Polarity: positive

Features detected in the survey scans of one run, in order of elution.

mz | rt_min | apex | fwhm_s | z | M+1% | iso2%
338.348 | 14.43 | 1.7e1 | 4 | - | - | -
600.429 | 14.43 | 4.1e1 | 5 | - | - | -
639.133 | 14.43 | 3.7e1 | 15 | - | - | -
506.266 | 14.44 | 5.3e1 | 10 | - | - | -
987.531 | 14.44 | 5.2e1 | 12 | 1 | 61 | -
542.193 | 14.44 | 3.6e1 | 12 | - | - | -
948.545 | 14.44 | 2.8e1 | 7 | - | - | -
433.244 | 14.44 | 2.8e1 | 3 | - | - | -
685.128 | 14.44 | 2.4e1 | 14 | - | - | -
186.986 | 14.44 | 2.4e1 | 9 | - | - | -
1025.467 | 14.44 | 2.2e1 | 3 | - | - | -
512.242 | 14.45 | 4.2e1 | 3 | - | - | -
140.999 | 14.45 | 3.5e1 | 4 | - | - | -
780.320 | 14.45 | 2.5e1 | 8 | - | - | -
312.270 | 14.46 | 6.3e1 | 11 | - | - | -
578.202 | 14.46 | 5.7e1 | 13 | - | - | -
502.729 | 14.46 | 3.3e1 | 8 | - | - | -
601.431 | 14.46 | 2.1e1 | 6 | - | - | -
734.445 | 14.46 | 1.6e1 | 2 | - | - | -
270.603 | 14.47 | 5.6e1 | 6 | - | - | -
1022.467 | 14.47 | 4.3e1 | 15 | - | - | -
1019.461 | 14.47 | 3.6e1 | 16 | - | - | -
779.336 | 14.47 | 2.0e1 | 2 | - | - | -
511.231 | 14.48 | 6.3e1 | 13 | - | - | -
337.281 | 14.48 | 2.4e1 | 7 | - | - | -
539.695 | 14.48 | 2.4e1 | 10 | - | - | -
352.328 | 14.48 | 2.2e1 | 5 | - | - | -
367.197 | 14.49 | 3.7e1 | 3 | - | - | -
1018.470 | 14.49 | 2.0e1 | 8 | - | - | -
679.426 | 14.49 | 2.0e1 | 4 | - | - | -
989.530 | 14.49 | 1.8e1 | 4 | - | - | -
302.981 | 14.49 | 4.6e1 | 3 | - | - | -
947.538 | 14.49 | 4.6e1 | 12 | - | - | -
269.099 | 14.49 | 4.4e1 | 19 | 2 | 33 | -
391.229 | 14.49 | 1.7e1 | 6 | - | - | -
786.541 | 14.50 | 2.3e1 | 4 | - | - | -
967.554 | 14.51 | 3.5e1 | 17 | - | - | -
512.733 | 14.51 | 2.1e1 | 8 | - | - | -
540.694 | 14.51 | 1.9e1 | 7 | - | - | -
540.201 | 14.52 | 7.4e1 | 10 | - | - | -
